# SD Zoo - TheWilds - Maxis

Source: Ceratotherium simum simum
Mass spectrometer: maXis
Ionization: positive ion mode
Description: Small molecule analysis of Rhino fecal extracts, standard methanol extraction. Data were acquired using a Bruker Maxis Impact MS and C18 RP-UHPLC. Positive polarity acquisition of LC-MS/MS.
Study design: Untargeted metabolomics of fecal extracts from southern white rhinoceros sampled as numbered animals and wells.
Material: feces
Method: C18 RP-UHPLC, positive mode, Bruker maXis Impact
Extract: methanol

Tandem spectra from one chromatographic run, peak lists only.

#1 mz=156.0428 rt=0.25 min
138.0920(100)  95.0615(81)  109.0774(53)  110.0848(35)  70.0673(15)  118.9215(15)  137.0724(12)  87.0452(11)  136.9330(9)  111.0941(9)  69.0341(8)  139.0944(8)  82.0672(8)  96.0677(8)  120.0820(8).

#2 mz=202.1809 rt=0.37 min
102.0926(100)  202.1802(36)  85.0660(14)  84.0825(14)  123.1166(7)  81.0713(5)  142.1243(5)  156.9747(4)  156.0633(4)  158.9673(4).

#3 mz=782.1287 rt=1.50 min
144.0819(100)  622.0313(21)  161.1069(19)  145.0832(14)  623.0278(5).

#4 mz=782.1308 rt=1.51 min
144.0816(100)  622.0276(28)  161.1078(22)  145.0852(12)  162.1110(5).

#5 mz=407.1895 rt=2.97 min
407.1906(100)  349.1855(22)  205.0374(6)  139.0065(5)  171.0405(5)  190.0482(5)  197.0593(5).

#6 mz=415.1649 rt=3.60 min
245.0707(100)  263.0815(83)  227.0599(64)  209.0496(22)  264.0839(12)  246.0741(10)  415.1620(7)  153.0246(6)  228.0611(6)  281.0952(6)  189.0450(4)  413.2550(4).

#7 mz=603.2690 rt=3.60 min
415.1644(100)  263.0817(57)  245.0701(37)  227.0598(22)  416.1680(21)  264.0847(7).

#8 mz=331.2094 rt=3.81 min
267.1024(100)  225.0931(62)  331.2086(62)  249.0923(47)  221.0956(27)  295.0967(25)  239.1075(17)  268.1060(16)  277.0881(15)  173.0596(13)  207.0797(13)  210.0679(12)  250.0935(12)  226.0949(9)  179.0902(9)  253.0870(9)  278.0916(8)  107.0514(7)  197.0968(7)  231.0868(6)  131.0505(6)  145.0651(6).

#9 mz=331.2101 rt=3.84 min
331.2100(100)  267.1015(41)  249.0927(28)  225.0916(20)  221.0984(10)  295.0958(9)  329.1930(6)  150.0570(6)  250.0959(6)  207.0826(5)  166.0516(5)  277.0885(5)  226.0939(4)  197.0983(4)  268.1018(4)  147.0491(4)  313.0741(4)  210.0678(4)  239.1048(4)  173.0633(4)  223.0728(4)  227.1221(3).

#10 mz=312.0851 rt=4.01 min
156.0774(100)  156.0123(34)  108.0460(33)  92.0500(14)  245.1046(12)  154.0623(9)  157.0792(8)  155.0679(6)  173.0595(6)  218.0234(6)  141.0524(5)  127.0518(5)  230.0799(5)  312.0811(4).

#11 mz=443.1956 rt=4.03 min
277.0963(100)  259.0865(87)  241.0751(42)  443.1945(15)  223.0641(9)  278.0995(9)  260.0874(9)  242.0803(8)  295.0997(8)  255.1146(6)  243.0766(5)  239.0923(5)  185.0483(4)  197.0813(4)  123.0419(4)  181.0856(4)  221.0737(4)  441.2117(4).

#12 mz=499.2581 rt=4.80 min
305.1274(100)  287.1167(59)  269.1075(38)  306.1324(15)  323.1368(14)  499.2567(12)  288.1205(8)  251.0961(8)  270.1117(7)  267.1218(4).

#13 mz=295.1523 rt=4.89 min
279.0739(100)  264.0518(20)  280.0799(14)  237.1121(7)  105.0717(6)  121.1003(5)  157.0157(5)  259.0686(5)  175.0311(5).

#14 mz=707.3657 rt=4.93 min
707.3658(100)  582.2834(37)  290.1051(15)  439.1858(15)  583.2883(13)  564.2684(10)  457.1990(10)  595.3468(9)  522.2679(8)  470.2659(7)  379.1622(6)  397.1775(5)  584.2874(5)  331.0769(5)  197.0823(4)  458.1940(4)  456.1924(4)  415.1868(4)  343.1677(4)  705.3572(4)  517.1885(4)  123.0427(4).

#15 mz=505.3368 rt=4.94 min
505.3352(100)  199.1481(4)  133.1040(4)  503.3575(4)  153.0200(4)  261.1296(4)  277.1814(3)  251.1291(3)  223.0958(3)  250.1801(3)  485.3212(3)  136.0512(3)  277.1098(3)  109.1024(3)  467.1667(3)  156.1071(3)  177.0906(3)  193.1574(3)  251.0939(3)  289.1427(3).

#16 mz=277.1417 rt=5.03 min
201.0476(100)  219.0578(41)  173.0532(13)  219.0326(5)  144.0808(4)  202.0521(4).

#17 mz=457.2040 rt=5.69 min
177.1649(100)  175.1494(28)  133.1020(25)  149.1301(22)  161.1326(21)  107.0866(20)  123.0423(20)  137.0577(19)  203.1811(16)  163.1481(16)  121.0640(16)  201.1650(15)  135.1197(14)  81.0723(12)  109.1032(12)  142.0503(11)  159.1183(10)  147.1163(10)  95.0876(10)  121.1003(10)  187.1471(10)  215.1788(9).

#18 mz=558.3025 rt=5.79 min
285.2438(100)  158.0837(45)  176.0939(33)  286.2449(24)  140.0717(17)  486.2628(16)  209.0778(12)  122.0607(10)  504.2744(10)  220.0360(8)  251.1240(7)  197.0767(7)  287.2512(7)  237.1134(6)  123.0420(6)  294.0673(6)  283.1118(6)  297.1295(6)  211.2081(6)  211.0957(5)  195.0925(5)  193.0859(5).

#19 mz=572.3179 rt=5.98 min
299.2613(100)  158.0826(29)  176.0927(26)  300.2627(26)  123.0431(17)  518.2877(15)  122.0592(14)  570.4099(12)  137.0573(12)  500.2744(12)  193.0861(11)  197.0784(10)  220.0392(10)  181.0841(9)  121.0613(7)  251.1257(7)  569.2710(7)  140.0716(7)  253.1019(6)  237.1055(6)  195.0984(6)  109.0666(6).

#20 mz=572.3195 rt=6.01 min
299.2603(100)  158.0828(52)  569.2734(35)  300.2619(22)  518.2855(20)  570.2823(14)  220.0364(13)  176.0918(13)  140.0734(13)  181.0845(11)  500.2776(9)  122.0597(9)  159.0836(9)  123.0433(8)  137.0582(8)  253.1093(7)  311.1633(7)  193.1559(6)  311.1352(6)  295.1538(6)  255.1225(6)  261.2509(6).

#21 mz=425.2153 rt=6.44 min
217.1589(100)  237.1121(78)  123.0421(65)  193.0828(51)  123.0814(43)  95.0856(39)  203.1448(38)  145.1014(37)  295.1437(37)  238.1161(36)  180.1083(34)  335.1943(33)  163.1492(33)  171.1155(31)  133.1017(29)  251.1240(29)  107.0845(29)  391.2974(26)  235.0937(25)  135.1151(25)  121.0995(25)  385.2732(25).

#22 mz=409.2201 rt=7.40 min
203.1443(100)  217.1593(83)  189.1672(28)  189.1302(23)  368.2757(20)  147.1165(19)  175.1104(16)  237.1131(13)  179.0673(11)  201.1651(11)  95.0864(11)  203.1798(10)  175.1470(10)  177.0903(10)  243.1728(9)  173.1347(9)  119.0867(8)  123.0447(8)  223.0934(8)  343.2249(7)  161.1330(7)  271.2057(7).

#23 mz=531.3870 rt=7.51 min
531.3870(100)  137.0609(3)  151.0744(3)  123.0426(3)  349.1783(3)  255.1198(2)  97.0642(2)  223.0921(2)  171.0898(2)  181.0871(2)  211.0986(2)  153.0534(2).

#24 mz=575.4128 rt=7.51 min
575.4135(100)  211.0946(9)  123.0469(9)  237.1093(8)  177.0856(7)  343.2231(5)  181.0844(5)  573.4342(5)  139.0733(4)  517.3788(4)  219.0973(4)  313.1352(4)  383.1721(4)  572.4863(4)  361.2504(4)  251.1273(4).

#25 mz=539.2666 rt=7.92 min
539.2655(100)  237.1098(13)  123.0411(9)  295.1522(8)  309.1310(6)  179.0684(6)  209.0769(5)  496.2813(5)  121.0627(5)  193.0833(4)  351.1767(4)  537.2811(4)  293.1682(4)  181.0856(4)  235.1287(4)  137.0581(4)  235.0957(4)  311.1521(3)  479.2344(3)  197.0818(3)  343.2250(3)  238.1147(3).

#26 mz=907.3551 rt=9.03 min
907.3523(100)  195.1038(8)  123.0417(6)  507.2743(6)  533.2808(5)  181.0886(5)  293.1309(5)  455.2282(4)  323.1780(4)  325.1524(4).

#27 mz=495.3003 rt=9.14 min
495.2990(100)  237.1128(14)  123.0428(10)  295.1526(5)  195.1004(5)  181.0822(5)  223.0950(4)  151.0748(4)  325.1613(4)  367.1743(4)  137.0585(4)  205.0845(4)  251.0828(3)  251.1229(3)  335.1828(3)  311.1492(3)  293.1418(3)  179.1088(3)  351.1842(3)  193.0853(3)  121.0619(2)  309.1629(2).

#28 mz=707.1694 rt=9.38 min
707.1679(100)  209.0776(6)  237.1091(6)  293.1370(5)  269.1368(4)  295.1505(4)  311.1491(4)  123.0425(3)  197.0789(3)  223.0955(3)  255.1207(3)  193.0818(3)  181.0835(3)  705.3788(3)  235.1349(3)  357.0661(3)  251.1250(2)  385.1825(2)  253.1480(2)  196.0708(2)  211.0973(2)  301.1317(2).

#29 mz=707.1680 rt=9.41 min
707.1664(100)  137.0582(10)  123.0416(9)  367.1728(8)  329.1567(7)  255.1224(6)  235.1319(5)  705.3820(5)  295.1178(5)  222.1200(4)  197.0781(4)  193.0841(4)  237.1059(4)  395.1757(4)  165.0565(4)  253.1116(4)  357.0644(3)  385.1849(3)  349.2002(3)  205.0866(3)  308.1584(3)  183.0657(3).

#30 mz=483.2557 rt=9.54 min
237.1092(100)  123.0429(74)  295.1528(61)  179.0684(42)  181.0830(37)  251.1288(31)  195.0999(31)  235.1305(29)  209.0785(29)  223.0955(27)  293.1381(27)  137.0592(26)  481.2707(23)  351.1768(21)  253.1387(20)  238.1113(19)  481.2318(19)  483.2530(18)  293.1747(17)  309.1347(16)  267.1191(16)  193.0850(15).

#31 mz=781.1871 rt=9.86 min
781.1861(100)  237.1093(13)  381.1820(12)  123.0421(11)  195.0990(10)  193.0862(9)  255.1208(9)  295.1506(9)  181.0838(9)  311.1467(8)  323.1456(8)  425.2143(7)  253.1413(7)  779.3742(7)  226.9530(7)  209.0807(7)  216.9228(7)  223.0946(7)  367.1780(6)  427.2303(6)  369.1821(6)  211.0954(6).

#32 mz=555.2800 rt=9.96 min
237.1105(100)  123.0417(78)  181.0833(65)  195.0984(50)  193.0826(47)  295.1542(46)  251.1257(37)  235.1298(33)  553.3007(32)  555.2819(31)  209.0789(30)  179.0675(29)  197.0798(26)  311.1477(25)  137.0601(24)  369.1885(24)  293.1360(22)  253.1081(21)  211.0955(20)  309.1714(19)  267.1199(18)  221.1149(17).

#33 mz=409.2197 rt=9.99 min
237.1095(100)  179.0681(58)  409.2205(37)  351.1783(34)  223.0958(29)  123.0435(25)  293.1381(23)  195.0990(21)  209.0800(20)  179.1075(20)  407.2032(20)  221.1184(18)  407.2372(16)  177.0898(14)  235.1325(13)  181.0837(13)  295.1519(12)  193.0850(12)  277.1434(12)  163.0728(11)  235.0954(10)  349.1588(10).

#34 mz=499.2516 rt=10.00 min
237.1098(100)  181.0844(73)  123.0429(64)  195.0990(53)  179.0667(52)  295.1510(44)  251.1265(40)  193.0834(40)  235.1326(37)  255.1222(37)  137.0570(33)  197.0801(31)  209.0803(30)  177.0899(28)  309.1676(27)  497.2737(27)  179.1081(27)  499.2549(25)  221.1152(24)  253.1061(24)  311.1458(24)  207.0995(24).

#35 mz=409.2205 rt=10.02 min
237.1095(100)  179.0678(62)  409.2218(53)  223.0954(44)  123.0420(42)  351.1766(33)  195.1002(24)  295.1503(24)  349.1976(20)  349.1632(19)  177.0895(19)  181.0853(18)  221.1138(17)  407.2054(17)  277.1412(16)  238.1139(16)  293.1349(15)  235.1333(15)  179.1057(13)  193.0832(12)  291.1535(12)  279.1575(12).

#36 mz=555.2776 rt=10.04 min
237.1107(100)  123.0426(71)  195.0989(59)  181.0850(45)  295.1494(39)  251.1284(37)  311.1478(30)  193.0826(28)  223.0936(27)  179.0688(26)  553.2891(26)  309.1673(23)  177.0890(22)  137.0582(22)  197.0817(22)  209.0805(21)  307.1502(19)  255.1204(18)  226.9503(18)  235.1333(17)  369.1859(17)  293.1356(17).

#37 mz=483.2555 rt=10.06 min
237.1115(100)  123.0423(58)  295.1513(53)  181.0843(42)  195.0997(35)  251.1255(28)  209.0779(27)  481.2709(27)  179.0700(26)  137.0582(26)  253.1427(23)  351.1791(23)  235.1290(22)  238.1140(20)  223.0938(20)  177.0916(18)  293.1364(18)  193.0828(17)  197.0798(16)  121.0605(15)  353.1939(15)  483.2554(15).

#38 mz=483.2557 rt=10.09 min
237.1103(100)  123.0430(57)  295.1502(49)  195.0999(40)  181.0846(36)  193.0850(29)  235.1317(27)  179.0680(26)  209.0775(25)  481.2429(21)  483.2573(21)  481.2774(21)  251.1254(20)  197.0801(19)  293.1346(19)  351.1761(18)  121.0633(17)  223.0954(16)  137.0574(15)  353.1926(13)  177.0885(12)  238.1152(12).

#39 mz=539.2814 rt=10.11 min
237.1097(100)  295.1522(73)  181.0830(56)  123.0422(48)  539.2795(37)  193.0844(35)  235.1316(32)  195.0981(31)  282.2790(28)  251.1252(28)  209.0752(25)  223.0942(25)  351.1828(25)  179.0699(24)  353.1967(23)  409.2167(21)  293.1356(21)  411.2374(21)  137.0595(20)  221.1165(20)  293.1728(20)  255.1213(19).

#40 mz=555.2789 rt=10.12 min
237.1100(100)  123.0419(65)  181.0832(63)  251.1255(51)  193.0847(46)  311.1489(43)  295.1491(42)  223.0946(40)  195.0990(36)  137.0571(31)  197.0798(30)  239.1226(29)  353.1928(29)  307.1526(28)  179.0691(27)  293.1355(27)  235.1297(26)  177.0889(25)  553.2947(25)  351.1799(23)  277.1415(23)  309.1698(22).

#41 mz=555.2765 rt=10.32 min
237.1095(100)  195.0988(67)  123.0419(64)  193.0836(38)  197.0782(32)  295.1504(31)  137.0575(29)  311.1442(28)  181.0851(27)  223.0947(27)  177.0878(26)  251.1252(26)  253.1429(26)  425.2146(26)  553.2916(25)  209.0790(24)  179.0698(24)  351.1789(23)  235.1334(22)  253.1028(21)  251.0897(21)  255.1198(20).

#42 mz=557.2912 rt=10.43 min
123.0425(100)  237.1103(70)  195.0985(59)  181.0840(50)  295.1526(50)  251.1265(43)  197.0790(39)  223.0946(38)  137.0584(36)  235.1320(36)  311.1484(35)  179.0692(30)  193.0833(29)  253.1039(28)  557.2880(28)  369.1886(25)  253.1431(23)  555.3141(22)  309.1676(21)  209.0798(21)  269.1362(21)  353.1944(20).

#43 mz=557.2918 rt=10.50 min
237.1097(100)  295.1537(70)  123.0425(68)  195.1005(65)  181.0827(48)  311.1482(43)  209.0803(39)  137.0594(38)  251.1264(36)  197.0796(34)  179.0675(34)  223.0950(31)  557.2890(30)  555.2997(29)  179.1058(28)  267.1203(27)  235.1321(26)  193.0841(24)  369.1896(22)  239.1227(22)  177.0906(22)  211.0934(22).

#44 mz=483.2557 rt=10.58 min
237.1103(100)  295.1502(84)  123.0428(64)  181.0835(64)  195.0998(60)  483.2590(40)  209.0785(37)  235.1325(37)  481.2752(31)  179.0689(30)  223.0931(29)  251.1254(29)  197.0800(29)  121.0642(26)  481.2402(26)  137.0579(25)  193.0840(24)  351.1777(22)  353.1907(22)  177.0907(22)  238.1165(21)  293.1386(19).

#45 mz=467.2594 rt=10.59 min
237.1109(100)  295.1513(73)  467.2595(66)  123.0414(60)  195.0990(58)  179.0674(53)  465.2448(50)  235.1317(46)  223.0931(44)  181.0844(33)  209.0784(31)  177.0893(26)  193.0860(26)  293.1351(26)  137.0579(25)  407.2007(25)  221.1153(20)  277.1438(20)  296.1540(18)  279.1182(18)  251.1259(17)  163.0719(16).

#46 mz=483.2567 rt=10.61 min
237.1106(100)  295.1505(68)  123.0425(61)  181.0844(57)  195.0993(54)  235.1306(41)  193.0840(35)  483.2628(35)  251.1275(34)  179.0686(30)  223.0942(27)  481.2717(22)  353.1945(22)  351.1802(22)  177.0905(22)  137.0572(21)  163.0749(20)  481.2428(19)  197.0777(18)  253.1424(17)  209.0772(17)  121.0635(17).

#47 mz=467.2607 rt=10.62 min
237.1096(100)  123.0427(61)  295.1516(58)  465.2487(43)  209.0785(36)  223.0946(36)  195.1007(36)  181.0835(32)  193.0847(32)  467.2617(32)  235.0943(28)  407.2028(26)  235.1302(26)  179.0699(25)  163.0760(22)  277.1418(22)  293.1369(22)  177.0900(21)  351.1761(20)  221.1130(19)  293.1716(16)  279.1579(16).

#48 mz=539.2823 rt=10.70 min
237.1101(100)  123.0427(81)  195.0994(73)  295.1530(65)  251.1254(48)  181.0843(45)  539.2870(44)  537.2567(40)  193.0838(39)  235.1302(38)  223.0951(35)  200.9540(32)  137.0582(28)  293.1353(26)  209.0791(26)  351.1754(25)  293.1735(25)  307.1526(24)  177.0894(24)  311.1481(24)  353.1937(22)  335.1869(21).

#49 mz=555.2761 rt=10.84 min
237.1108(100)  123.0422(89)  195.1001(83)  295.1502(61)  181.0835(58)  223.0944(54)  197.0797(53)  311.1475(51)  255.1213(44)  251.1246(43)  193.0846(39)  179.0684(35)  293.1362(33)  137.0578(31)  209.0785(31)  253.1402(28)  211.0950(28)  158.9647(28)  553.2910(27)  307.1524(26)  235.1303(25)  226.9520(24).

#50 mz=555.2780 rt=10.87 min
237.1097(100)  123.0429(93)  195.0986(80)  295.1521(72)  181.0833(63)  251.1257(62)  137.0576(46)  311.1460(40)  553.2975(39)  351.1814(33)  235.1324(32)  158.9646(32)  309.1694(32)  293.1355(29)  209.0786(28)  555.2846(27)  193.0856(27)  197.0789(26)  223.0945(25)  226.9513(24)  307.1534(22)  367.2079(22).

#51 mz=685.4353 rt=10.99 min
685.4346(100)  123.0419(2)  237.1097(1)  137.0579(1)  311.1442(1)  209.0766(1)  226.9523(1)  251.1240(1)  369.1906(1)  295.1539(1)  195.1004(1)  367.1762(1)  179.0682(1)  323.1477(1)  197.0800(1)  383.2097(1)  181.0849(1)  683.3611(1)  351.1747(1)  235.1331(1)  255.1216(1)  329.1596(1).

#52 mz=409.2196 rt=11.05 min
237.1108(100)  179.0687(60)  409.2181(45)  223.0953(39)  351.1785(34)  407.2013(27)  123.0420(26)  177.0894(25)  179.1051(24)  195.0993(24)  291.1585(20)  137.0598(18)  277.1421(17)  293.1386(17)  251.1255(15)  235.1306(14)  193.0836(13)  295.1479(13)  349.1997(13)  205.0462(13)  335.1789(13)  181.0811(12).

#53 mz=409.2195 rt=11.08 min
237.1100(100)  179.0682(56)  409.2200(47)  223.0948(31)  351.1755(30)  195.1001(29)  295.1512(28)  123.0430(22)  177.0887(19)  407.2028(18)  179.1042(16)  163.0741(14)  349.1620(13)  205.0443(11)  235.1299(11)  349.2007(11)  407.2381(11)  209.0792(11)  181.0852(10)  291.1567(10)  277.1401(9)  293.1410(9).

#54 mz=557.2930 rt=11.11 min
237.1105(100)  181.0841(81)  123.0423(77)  295.1541(70)  235.1297(55)  197.0797(54)  311.1503(52)  195.0988(52)  193.0852(42)  137.0583(41)  226.9518(37)  555.2742(36)  267.1223(36)  179.0671(36)  369.1890(31)  353.1963(31)  158.9645(30)  251.1266(29)  255.1229(29)  351.1762(27)  383.2025(27)  253.1051(26).

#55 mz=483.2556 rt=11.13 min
237.1098(100)  295.1518(77)  195.0997(61)  123.0421(54)  181.0845(36)  209.0792(34)  251.1264(32)  193.0842(32)  223.0945(29)  235.1311(29)  179.0698(28)  481.2646(25)  293.1360(22)  483.2549(22)  137.0576(21)  353.1938(21)  267.1190(20)  351.1844(17)  177.0898(17)  197.0786(17)  121.0633(17)  309.1332(17).

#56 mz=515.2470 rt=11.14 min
123.0427(100)  237.1110(88)  137.0591(49)  181.0837(44)  195.0999(42)  325.1622(38)  255.1230(37)  179.0693(35)  197.0796(35)  251.1244(35)  235.1310(31)  193.0840(30)  311.1472(27)  267.1202(25)  209.0786(24)  175.0346(23)  223.0930(23)  253.1436(21)  211.0937(19)  253.1061(19)  513.2756(18)  238.1156(17).

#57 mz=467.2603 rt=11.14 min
237.1100(100)  295.1515(70)  123.0428(63)  465.2454(44)  467.2618(39)  179.0684(38)  195.0992(37)  293.1367(30)  181.0856(29)  235.1334(29)  193.0839(27)  223.0948(25)  407.2069(22)  277.1415(20)  163.0738(19)  221.1175(19)  197.0805(17)  219.1006(16)  209.0782(15)  251.1259(14)  267.1219(14)  205.0859(14).

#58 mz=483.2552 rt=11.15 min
237.1099(100)  123.0427(72)  295.1513(56)  195.0992(55)  181.0833(49)  179.0689(49)  251.1266(33)  223.0941(30)  481.2738(28)  483.2568(27)  193.0844(27)  235.1314(26)  209.0782(24)  481.2476(23)  137.0582(22)  221.1160(22)  293.1395(20)  197.0799(19)  238.1130(18)  351.1801(17)  177.0887(17)  209.1153(16).

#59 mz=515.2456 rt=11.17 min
123.0423(100)  181.0851(67)  237.1102(53)  137.0586(50)  267.1201(39)  193.0828(37)  209.0791(34)  195.0999(30)  255.1201(29)  197.0772(28)  251.1252(26)  325.1618(23)  295.1501(23)  311.1482(23)  179.1046(20)  235.1305(19)  179.0683(19)  513.2631(18)  175.0344(17)  211.0953(17)  223.0928(17)  221.1151(17).

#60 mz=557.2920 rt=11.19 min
237.1083(100)  123.0423(99)  311.1473(70)  251.1244(68)  181.0845(67)  295.1522(67)  195.0995(65)  197.0781(62)  193.0841(52)  226.9522(41)  158.9645(39)  557.2961(38)  555.2778(38)  177.0873(37)  235.1302(36)  179.0687(33)  351.1789(33)  309.1690(32)  121.0626(29)  137.0578(29)  209.0802(29)  325.1609(26).

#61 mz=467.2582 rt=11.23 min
237.1097(100)  467.2578(57)  295.1515(51)  123.0413(41)  195.0984(40)  235.1317(39)  465.2468(37)  181.0818(36)  193.0845(30)  209.0800(29)  223.0927(24)  179.0687(21)  277.1389(21)  179.1034(21)  409.2186(21)  293.1382(20)  279.1582(19)  407.2073(18)  335.1799(15)  235.0909(15)  183.0620(15)  221.1184(14).

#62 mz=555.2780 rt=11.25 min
237.1098(100)  123.0429(72)  181.0845(61)  195.0976(59)  295.1510(46)  179.0700(41)  193.0836(38)  158.9646(37)  311.1500(36)  251.1237(34)  197.0779(32)  226.9502(30)  137.0588(27)  209.0799(27)  223.0943(27)  267.1206(26)  293.1352(25)  235.1318(24)  367.2109(22)  255.1219(21)  265.1053(21)  216.9220(20).

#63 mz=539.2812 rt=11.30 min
282.2789(100)  299.3055(27)  283.2828(22)  281.2951(18)  237.1101(16)  295.1516(12)  123.0421(11)  195.1006(10)  351.1776(8)  293.1374(8)  251.1251(7)  181.0844(6)  539.2805(6)  177.0881(5)  209.0777(5)  300.3073(5)  221.1157(5)  197.0795(4)  235.1276(4)  193.0865(4)  537.2689(4)  353.1924(4).
